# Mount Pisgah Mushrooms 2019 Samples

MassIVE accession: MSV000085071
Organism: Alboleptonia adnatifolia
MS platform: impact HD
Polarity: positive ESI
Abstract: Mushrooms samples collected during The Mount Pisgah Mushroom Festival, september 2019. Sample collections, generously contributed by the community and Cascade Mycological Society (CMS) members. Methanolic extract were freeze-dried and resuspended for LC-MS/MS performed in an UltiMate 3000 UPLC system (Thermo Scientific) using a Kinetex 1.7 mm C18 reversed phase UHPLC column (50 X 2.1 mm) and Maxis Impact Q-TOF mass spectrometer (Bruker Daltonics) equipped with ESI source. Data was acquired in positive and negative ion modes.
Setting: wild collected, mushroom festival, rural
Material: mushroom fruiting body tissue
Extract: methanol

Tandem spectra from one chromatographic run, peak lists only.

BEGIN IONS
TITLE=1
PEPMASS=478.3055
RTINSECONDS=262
478.3062 100
168.0375 22
463.2823 18
183.0623 13
184.0695 7
169.0441 6
166.0217 6
464.2849 5
167.0293 5
136.9919 3
462.2747 3
430.3012 2
109.0481 2
137.9997 2
319.1376 2
465.2836 1
182.0545 1
151.0096 1
448.2581 1
185.0736 1
252.1384 1
476.2886 1
375.1659 1
134.0468 1
170.0368 1
350.1811 1
170.0475 1
126.0109 1
END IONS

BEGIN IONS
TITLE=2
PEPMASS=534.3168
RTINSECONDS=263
184.0532 100
104.0784 24
518.3210 6
185.0569 5
124.9737 5
86.0654 4
534.3170 4
185.0760 3
277.2030 3
258.0955 3
449.2810 2
END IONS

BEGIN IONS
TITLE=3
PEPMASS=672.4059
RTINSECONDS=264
185.0781 100
628.4155 28
672.4061 22
230.0790 20
186.0836 19
629.4180 12
229.0717 9
630.4242 5
187.0754 5
625.4447 5
365.2218 4
127.0068 4
277.2034 3
610.4022 3
295.2142 3
523.3183 3
566.3699 3
576.3981 3
655.3232 3
558.3857 2
231.0806 2
125.9985 2
END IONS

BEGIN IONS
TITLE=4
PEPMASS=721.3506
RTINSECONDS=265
120.0178 100
277.2033 76
455.2531 64
584.2999 35
322.0751 31
295.2149 30
499.2597 28
646.3174 25
721.3510 18
456.2563 18
527.2776 16
628.3057 16
556.2836 15
278.2068 15
189.0464 14
352.2216 14
318.0976 13
585.3022 12
300.0861 12
193.0407 12
481.2694 11
335.1949 11
181.0407 11
647.3197 11
418.2355 10
500.2626 10
409.2504 10
396.2461 9
END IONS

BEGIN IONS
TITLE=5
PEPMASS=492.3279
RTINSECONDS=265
276.1461 100
184.0533 51
230.1379 48
212.1259 38
414.2945 37
460.3004 31
492.3279 27
258.1349 21
277.1503 16
311.2353 16
120.0546 14
277.2028 13
295.2146 10
183.0626 10
461.3030 9
415.2976 9
232.1529 9
309.2313 8
274.1667 8
442.2916 7
166.0644 7
91.0241 7
151.0883 7
231.1410 6
213.1295 6
396.2830 6
130.0400 5
127.0063 5
END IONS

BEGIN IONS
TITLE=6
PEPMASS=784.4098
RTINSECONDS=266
411.2654 100
409.2491 66
455.2525 54
277.2035 53
398.2346 51
295.2150 32
177.0702 31
158.9999 28
293.1987 27
370.2319 26
412.2692 22
352.2223 19
410.2530 18
681.3795 18
473.2985 18
335.1964 17
709.3762 17
456.2556 16
312.1330 15
399.2381 13
418.2362 13
278.2065 11
436.2466 11
395.2343 11
353.2112 11
471.2491 10
165.0697 10
309.1776 10
END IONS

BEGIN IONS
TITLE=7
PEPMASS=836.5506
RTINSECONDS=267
498.3328 100
792.5600 88
542.3231 44
793.5621 41
421.2459 31
499.3362 29
715.4741 24
355.2205 22
127.0065 20
464.3449 16
497.3248 16
185.0781 15
794.5662 15
439.2574 15
543.3270 14
230.0791 13
733.4852 12
480.3219 11
716.4777 11
836.5488 10
186.0851 9
790.5436 9
500.3339 8
368.2282 8
422.2494 8
277.2027 7
229.0714 6
496.3166 6
END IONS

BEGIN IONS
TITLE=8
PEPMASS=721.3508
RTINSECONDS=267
120.0177 100
277.2030 93
455.2530 66
295.2147 54
721.3496 50
288.1466 33
584.2998 32
409.2496 31
322.0747 29
499.2593 28
270.1352 26
646.3154 24
411.2647 23
456.2548 19
278.2063 17
628.3046 17
352.2202 16
293.1975 16
527.2757 16
189.0459 14
481.2750 14
556.2823 14
618.3221 12
287.1293 12
335.1973 12
371.1543 12
193.0407 12
417.1958 11
END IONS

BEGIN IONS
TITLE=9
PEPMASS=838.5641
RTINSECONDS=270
794.5752 100
498.3334 56
795.5789 46
792.5604 44
542.3242 26
127.0067 23
793.5630 22
482.3365 20
715.4745 17
499.3360 17
214.0471 16
423.2624 15
796.5803 15
492.3053 15
481.3286 14
421.2463 13
355.2203 12
439.2571 10
838.5580 10
368.2289 10
497.3253 10
464.3445 9
543.3268 8
185.0785 8
480.3218 8
716.4781 8
526.2944 7
836.5487 6
END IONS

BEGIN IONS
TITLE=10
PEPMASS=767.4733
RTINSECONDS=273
177.0701 100
667.4179 41
767.4722 22
194.0984 20
668.4224 16
178.0735 12
162.0692 9
424.2629 9
378.2570 8
453.1634 7
295.2149 7
212.1104 7
180.0814 7
749.4628 7
649.4064 6
515.2589 6
150.0681 6
277.2032 6
163.0532 6
138.0669 5
473.3182 5
635.3920 5
591.3989 5
195.0832 4
617.3802 4
360.2451 4
324.1337 4
735.4449 4
END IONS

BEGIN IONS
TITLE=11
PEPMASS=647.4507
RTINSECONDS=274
337.2254 100
335.2094 57
279.2183 17
338.2283 14
336.2124 12
277.2026 8
295.2148 7
644.4261 6
195.1186 6
331.1771 5
177.0699 5
480.3214 4
645.4287 4
184.0534 4
293.1984 4
297.2290 4
333.1940 4
315.2425 3
421.2476 3
280.2206 3
185.0777 3
356.1553 3
606.4295 3
608.4128 3
367.2376 3
127.0061 3
547.3558 2
183.0625 2
END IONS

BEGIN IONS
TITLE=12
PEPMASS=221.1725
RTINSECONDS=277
121.0747 100
105.0417 48
93.0397 46
119.0587 30
91.0240 20
79.0222 13
145.0769 13
161.0735 12
133.0765 11
81.0378 11
107.0576 10
122.0782 9
109.0366 9
131.0588 8
159.0941 8
129.0435 7
117.0427 7
130.0517 6
77.0060 6
161.1095 6
94.0430 5
95.0192 5
144.0690 5
151.0881 5
105.0162 5
158.0873 4
147.0930 4
103.0257 4
END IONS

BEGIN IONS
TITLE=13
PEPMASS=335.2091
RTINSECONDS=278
176.1225 100
335.2095 39
148.0521 17
120.0542 16
264.1459 11
177.1253 8
131.0602 6
135.0431 6
134.0717 5
95.0567 4
121.0752 4
294.2290 4
147.0910 3
107.0562 3
106.0367 3
93.0396 3
118.0372 3
108.0523 2
176.0855 2
143.0604 2
149.0562 2
105.0410 2
145.0771 2
148.0921 2
END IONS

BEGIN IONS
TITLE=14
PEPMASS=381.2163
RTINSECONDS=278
192.1185 100
381.2163 97
350.2588 28
332.2116 26
149.1079 15
107.0576 14
336.2418 13
293.2008 12
334.2263 12
127.0073 12
222.1667 11
159.0939 11
105.0415 10
332.2483 10
379.2552 10
362.2220 10
135.0907 10
252.1442 9
277.2041 9
186.1081 9
169.0462 9
95.0537 9
378.2536 9
124.0507 9
333.2152 8
99.0502 8
177.1046 8
93.0397 8
END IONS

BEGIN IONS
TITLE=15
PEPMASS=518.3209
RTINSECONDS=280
184.0531 100
104.0784 23
518.3209 16
337.2635 6
124.9736 6
185.0564 6
86.0653 5
500.3104 4
335.2483 2
258.0953 2
END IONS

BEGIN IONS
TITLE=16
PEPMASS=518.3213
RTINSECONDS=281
184.0532 100
337.2636 46
104.0785 24
518.3204 14
185.0568 6
124.9739 5
86.0652 5
500.3096 4
95.0559 4
335.2486 3
109.0727 2
258.0952 2
81.0379 2
350.2607 2
338.2671 2
END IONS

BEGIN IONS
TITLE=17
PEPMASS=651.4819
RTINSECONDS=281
337.2251 100
338.2288 21
335.2086 14
333.1935 12
334.1963 10
648.4285 7
277.2028 7
197.0986 6
184.0530 5
608.4427 5
211.1146 5
610.4053 5
336.2114 4
480.3217 4
185.0777 4
293.1981 4
649.4326 4
549.3667 4
339.2309 3
367.2375 3
606.4338 3
186.0856 2
295.2145 2
127.0065 2
177.0706 2
230.0788 2
421.2434 2
166.0268 2
END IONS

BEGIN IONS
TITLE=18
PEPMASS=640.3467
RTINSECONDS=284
337.2641 100
556.3019 39
188.0720 36
338.2673 24
538.2910 18
152.0473 14
557.3048 12
122.0337 10
140.0461 10
220.0198 9
294.0616 8
206.0839 8
604.3242 6
170.0595 6
586.3130 5
539.2953 5
125.0701 5
594.4082 5
189.0753 4
333.1936 3
276.0502 3
339.2708 3
134.0350 3
558.3085 2
106.0364 2
568.3015 2
END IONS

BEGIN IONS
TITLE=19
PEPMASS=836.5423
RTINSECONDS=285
337.2646 100
792.5609 43
480.3225 26
522.2805 24
836.5509 24
338.2679 24
793.5645 20
263.2233 16
504.2694 13
154.9876 9
350.2604 9
417.2344 9
106.0215 9
421.2472 8
790.5446 8
481.3259 8
794.5662 8
523.2839 7
524.3118 6
173.0001 6
88.0086 5
260.0390 5
818.5401 5
245.2116 4
791.5483 4
505.2729 3
264.2267 3
339.2712 3
END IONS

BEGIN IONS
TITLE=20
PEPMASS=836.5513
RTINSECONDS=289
792.5609 100
793.5639 48
480.3225 29
836.5510 26
733.4862 22
794.5660 17
421.2467 13
734.4897 10
481.3256 8
524.3132 8
790.5456 7
422.2505 4
777.4768 4
795.5668 3
791.5491 3
735.4907 3
525.3174 2
482.3247 2
END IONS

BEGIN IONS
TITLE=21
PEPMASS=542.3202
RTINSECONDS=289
146.9580 100
380.3087 96
382.3238 84
337.2643 68
483.2447 58
381.3104 35
184.0533 28
542.3207 22
539.4030 19
86.0655 18
383.3278 17
338.2683 15
484.2476 14
362.2970 12
481.2284 11
540.4061 11
364.3111 9
409.3045 9
277.2033 8
186.0854 8
245.1708 8
127.0062 7
521.3920 7
185.0785 6
359.2472 6
183.0626 6
363.2996 6
104.0784 6
END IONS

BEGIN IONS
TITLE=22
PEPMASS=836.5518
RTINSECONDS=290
792.5613 100
793.5649 48
480.3227 36
733.4865 22
836.5514 18
421.2470 16
794.5663 16
524.3140 13
481.3258 11
734.4900 10
790.5447 8
337.2644 6
478.2896 5
422.2497 4
791.5499 4
525.3170 4
777.4784 4
795.5670 3
735.4911 3
482.3246 3
127.0069 3
498.3338 3
186.0858 2
834.5350 2
END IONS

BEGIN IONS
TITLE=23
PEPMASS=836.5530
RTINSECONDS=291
792.5617 100
793.5653 49
480.3230 31
836.5522 22
421.2476 20
794.5662 16
733.4875 16
542.3208 13
481.3261 10
483.2465 9
524.3145 8
734.4911 7
790.5464 7
422.2503 5
498.3336 4
104.0783 4
543.3253 4
795.5665 4
791.5494 4
145.0194 3
127.0071 3
777.4778 3
521.3415 3
482.3252 3
525.3182 3
520.3377 2
355.2208 2
735.4895 2
END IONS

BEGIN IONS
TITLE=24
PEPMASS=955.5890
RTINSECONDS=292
520.3395 100
104.0785 31
184.0534 30
521.3439 23
337.2639 23
478.2896 18
542.3214 14
483.2473 8
908.5756 7
502.3285 7
539.3121 6
460.2780 6
798.9872 5
338.2669 5
230.0794 5
543.3260 5
479.2953 4
539.8135 4
105.0813 3
909.5767 3
186.0871 3
522.3427 3
799.4903 3
952.5733 3
953.5843 3
910.5768 3
952.6082 2
461.2849 2
END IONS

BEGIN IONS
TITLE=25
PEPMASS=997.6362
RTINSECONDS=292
520.3386 100
521.3420 28
184.0536 18
104.0787 9
522.3454 5
502.3278 5
END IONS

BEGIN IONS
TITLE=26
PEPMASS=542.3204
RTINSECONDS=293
483.2454 100
104.0785 35
380.3091 26
484.2489 25
146.9584 19
542.3204 15
337.2649 12
381.3126 8
86.0660 6
184.0532 6
485.2511 5
539.4044 5
362.2975 3
338.2680 3
439.2175 2
540.4066 2
502.3270 2
521.3932 2
105.0821 2
END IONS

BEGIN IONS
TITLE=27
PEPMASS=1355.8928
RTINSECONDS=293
520.3389 100
521.3422 28
792.5621 19
836.5536 15
184.0535 12
793.5650 9
104.0787 7
837.5550 7
522.3443 5
502.3266 4
794.5694 3
838.5573 3
1355.8926 3
542.3202 3
END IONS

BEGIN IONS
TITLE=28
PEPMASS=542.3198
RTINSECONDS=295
380.3081 100
381.3117 33
539.4026 21
362.2969 11
540.4061 10
521.3925 7
483.2438 5
382.3148 5
294.2307 4
245.1703 4
363.3004 3
522.3954 3
86.0651 3
197.1581 3
196.1508 2
277.2040 2
END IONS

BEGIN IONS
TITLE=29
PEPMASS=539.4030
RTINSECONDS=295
380.3083 100
381.3115 27
539.4028 23
362.2973 11
521.3924 7
294.2309 4
382.3152 4
245.1704 3
86.0653 3
483.2447 3
197.1582 3
363.3010 3
277.2035 2
196.1505 2
522.3962 2
END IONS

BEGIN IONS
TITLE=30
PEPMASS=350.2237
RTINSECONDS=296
350.2231 100
280.1412 75
152.0474 52
332.2114 32
304.2152 18
234.1326 18
262.1300 16
138.0303 14
222.1312 13
281.1443 11
220.1166 10
164.0489 8
333.2143 6
176.1230 6
208.1153 6
178.0656 5
153.0516 5
286.2021 4
305.2186 3
166.0635 3
248.1486 3
162.1065 3
192.0824 3
124.0496 3
263.1327 3
294.1568 2
140.0453 2
95.0555 2
END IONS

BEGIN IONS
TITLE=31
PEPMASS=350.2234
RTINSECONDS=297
350.2231 100
280.1411 73
152.0472 60
332.2118 31
304.2151 20
234.1329 20
222.1316 18
138.0305 17
262.1296 16
220.1165 11
281.1444 10
164.0482 10
208.1144 6
333.2161 6
176.1225 6
153.0508 6
178.0651 4
305.2189 4
286.2036 4
166.0647 3
192.0815 3
248.1488 3
124.0495 3
235.1359 3
188.1254 3
162.1063 2
294.1568 2
95.0549 2
END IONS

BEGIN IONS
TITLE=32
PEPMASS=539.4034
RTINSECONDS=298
380.3085 100
381.3114 26
539.4019 23
457.2267 10
86.0290 10
362.2978 10
483.2444 9
521.3914 7
277.2030 7
382.3206 7
337.2626 6
184.0542 6
183.0621 5
86.0647 5
127.0065 5
245.1699 4
185.0771 4
363.3004 4
537.3567 4
168.0371 4
294.2305 4
394.2871 4
378.2908 4
537.3859 4
186.0853 4
104.0790 3
508.2810 3
295.2182 3
END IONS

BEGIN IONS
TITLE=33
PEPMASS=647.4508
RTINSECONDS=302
349.2257 100
301.2046 34
350.2288 20
335.2101 14
302.2079 7
272.1987 4
318.2073 4
351.2337 4
319.2141 3
336.2126 3
317.1996 3
END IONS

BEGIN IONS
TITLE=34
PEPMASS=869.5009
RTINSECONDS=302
337.2640 100
263.2230 60
154.9875 46
338.2673 22
245.2110 19
417.2341 15
172.9998 13
264.2263 12
480.3217 7
524.3134 6
98.9548 5
822.5711 5
418.2363 4
246.2147 3
95.0557 3
151.1249 3
456.3272 3
123.0904 3
823.5748 3
109.0731 3
165.1420 3
339.2712 3
149.1089 3
137.1081 3
163.1263 2
481.3258 2
293.1990 2
161.1104 2
END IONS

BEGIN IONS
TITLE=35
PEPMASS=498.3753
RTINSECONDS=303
236.1332 100
498.3755 43
237.1366 11
480.3649 10
144.0779 4
481.3676 3
162.0901 3
END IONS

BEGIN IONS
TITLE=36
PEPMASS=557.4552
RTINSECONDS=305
557.4542 100
521.4319 11
161.1104 11
119.0586 10
175.1273 10
539.4434 9
105.0413 8
95.0559 8
123.0908 8
147.0935 7
133.0762 7
277.2016 7
145.0773 7
317.2354 6
187.1277 6
279.2176 6
149.1090 6
201.1437 6
81.0386 6
109.0731 6
331.2527 6
189.1443 6
540.4482 5
319.2155 5
303.2205 5
107.0570 5
159.0942 5
265.2019 5
END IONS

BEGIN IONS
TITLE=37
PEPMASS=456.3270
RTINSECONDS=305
312.1845 100
358.1921 47
410.2625 30
294.1735 29
313.1882 21
340.1808 19
359.1960 11
392.2510 9
411.2652 9
99.0511 8
228.0847 8
438.2577 7
295.1760 7
184.0925 5
341.1841 5
194.0828 4
182.0759 4
170.0755 3
393.2541 3
71.0520 3
337.2647 3
364.2747 3
314.1905 2
END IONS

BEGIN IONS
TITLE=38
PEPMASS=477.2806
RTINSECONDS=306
295.1576 100
249.1488 80
313.1686 78
261.1495 65
251.1645 58
263.1653 44
141.0459 40
325.1693 37
307.1577 35
153.0679 28
267.1612 24
339.1858 21
279.1620 19
296.1605 18
269.1762 18
314.1721 16
195.0980 16
250.1524 15
193.0823 14
357.1969 14
262.1535 14
155.0624 13
143.0617 13
207.0985 12
264.1684 11
327.1846 10
252.1680 10
121.0745 10
END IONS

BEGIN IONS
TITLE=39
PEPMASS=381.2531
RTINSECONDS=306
381.2533 100
361.2772 25
379.2607 24
333.2505 19
343.2661 15
378.2545 12
332.2469 9
362.2722 6
315.2692 5
335.2032 4
263.1697 4
344.2652 4
174.0341 3
335.1807 3
150.0676 3
127.0066 3
320.2102 3
334.2624 3
191.1334 3
81.0381 3
146.0367 3
331.1951 3
360.2668 3
135.0657 2
147.0908 2
88.0085 2
315.2443 2
149.0717 2
END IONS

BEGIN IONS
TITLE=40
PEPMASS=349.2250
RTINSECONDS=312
349.2252 100
280.1411 10
152.0476 8
332.2114 4
249.1320 4
332.2579 3
304.2161 3
234.1333 3
262.1301 3
138.0302 3
304.2628 3
302.2363 2
333.2627 2
95.0555 2
281.1475 1
220.1163 1
222.1324 1
252.1718 1
347.2588 1
250.1349 1
208.1151 1
308.2505 1
153.0531 1
162.1059 1
209.0987 1
149.1100 1
248.1972 1
286.2053 1
END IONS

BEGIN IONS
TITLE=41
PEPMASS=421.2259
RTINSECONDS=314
278.1981 100
421.2265 59
321.1323 44
324.2059 39
260.1865 31
146.9576 29
376.2768 28
221.0378 23
279.2010 17
306.1941 15
358.2655 10
99.0516 9
192.1192 9
377.2791 9
203.0251 7
194.0979 7
325.2087 7
404.2716 6
261.1898 6
127.0066 6
320.2106 6
322.1354 5
307.1988 4
141.0642 3
222.1321 3
71.0519 3
148.0888 2
171.0947 2
END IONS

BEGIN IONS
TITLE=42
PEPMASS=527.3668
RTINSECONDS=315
509.3562 100
366.2914 83
525.3856 80
313.2376 79
350.2602 57
368.2719 54
154.1363 52
480.3220 48
324.2433 40
380.3072 38
306.2306 37
421.2466 35
510.3582 32
527.3652 25
168.1534 25
481.3244 22
463.3475 19
525.3319 18
310.2272 17
314.2407 17
132.0764 16
351.2611 16
367.2960 16
127.0068 16
185.0778 15
277.2031 15
422.2485 15
369.2733 13
END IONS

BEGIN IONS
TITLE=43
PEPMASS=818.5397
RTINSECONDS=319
774.5493 100
775.5529 48
776.5571 21
818.5408 20
421.2465 13
715.4749 10
777.5614 6
716.4781 5
772.5332 4
422.2494 3
717.4861 3
277.2035 3
480.3232 2
773.5372 2
759.4641 2
END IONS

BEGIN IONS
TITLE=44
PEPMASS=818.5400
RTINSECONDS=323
774.5491 100
775.5527 48
818.5399 20
776.5551 18
421.2471 13
715.4731 10
716.4799 4
777.5576 4
422.2499 4
480.3209 2
END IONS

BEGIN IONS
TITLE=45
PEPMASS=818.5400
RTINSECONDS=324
774.5489 100
775.5521 48
818.5388 19
776.5542 19
421.2462 16
715.4734 9
777.5565 4
422.2491 4
716.4788 4
480.3211 3
293.1996 2
END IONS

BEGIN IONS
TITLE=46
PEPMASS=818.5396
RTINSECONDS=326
774.5490 100
775.5518 51
818.5387 18
421.2469 17
776.5554 17
715.4741 14
480.3228 9
716.4785 7
277.2021 5
422.2495 5
777.5585 4
293.1991 4
184.0533 4
481.3249 4
127.0067 3
524.3142 3
505.2874 3
483.3034 3
295.2129 2
759.4635 2
717.4794 2
END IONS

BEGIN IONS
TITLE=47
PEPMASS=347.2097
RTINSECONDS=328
329.2486 100
330.2517 25
203.1365 24
331.2630 22
301.2518 14
147.0675 9
134.0587 9
152.0475 8
133.0760 7
179.1267 7
347.2097 7
280.1424 7
245.1862 7
191.1326 6
177.1172 6
123.0633 5
133.0498 5
273.1833 5
95.0571 5
279.2158 4
135.0688 4
148.0743 4
291.1951 4
149.0812 4
122.0580 4
163.0976 4
332.2641 4
107.0573 4
END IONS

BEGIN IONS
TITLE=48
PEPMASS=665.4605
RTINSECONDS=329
353.2212 100
665.4606 78
335.2094 73
663.4454 32
647.4521 23
354.2243 20
351.2063 18
336.2135 13
277.2024 11
355.2343 11
648.4523 9
662.4350 8
184.0540 8
350.2236 6
295.2160 6
322.2250 5
352.2083 5
293.1984 5
367.2372 4
147.0930 4
177.0684 4
334.2283 4
352.2391 4
244.1398 3
645.4387 3
649.4562 3
421.2447 3
187.0901 3
END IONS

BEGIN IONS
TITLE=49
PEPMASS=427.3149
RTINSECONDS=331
145.0773 100
409.3023 99
147.0930 93
391.2926 91
133.0762 82
173.0747 73
267.1602 71
197.1133 71
157.0785 70
159.0939 64
185.1123 64
183.0964 56
285.1715 55
119.0588 54
381.3074 51
223.1300 51
171.0952 50
169.0797 50
107.0577 49
363.2961 45
199.1299 45
131.0598 44
191.0876 43
187.0917 43
237.1475 42
161.1101 42
225.1468 42
105.0409 42
END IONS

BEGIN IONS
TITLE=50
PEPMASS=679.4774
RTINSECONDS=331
679.4770 100
367.2382 28
677.4626 22
366.2182 9
335.2099 8
368.2411 7
277.2027 7
351.2401 7
184.0533 7
348.2076 6
365.2168 5
676.4617 3
293.1967 3
320.2110 3
659.4481 3
353.2215 3
349.2170 3
186.0866 3
295.2137 2
480.3228 2
336.2132 2
660.4551 2
351.1926 2
369.2458 2
661.4669 2
278.2081 2
352.2440 2
426.2588 2
END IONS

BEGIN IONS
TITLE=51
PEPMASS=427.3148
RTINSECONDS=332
145.0776 100
173.0750 97
197.1128 96
147.0931 96
267.1602 81
409.3024 81
391.2922 80
425.2987 77
159.0943 74
187.0914 70
157.0783 70
215.1252 69
199.1289 67
133.0761 67
127.0066 65
107.0572 63
105.0421 60
119.0591 59
427.3130 57
183.0959 55
131.0596 55
109.0731 52
199.0935 49
175.0907 48
123.0910 48
213.1094 47
209.1137 46
239.1279 46
END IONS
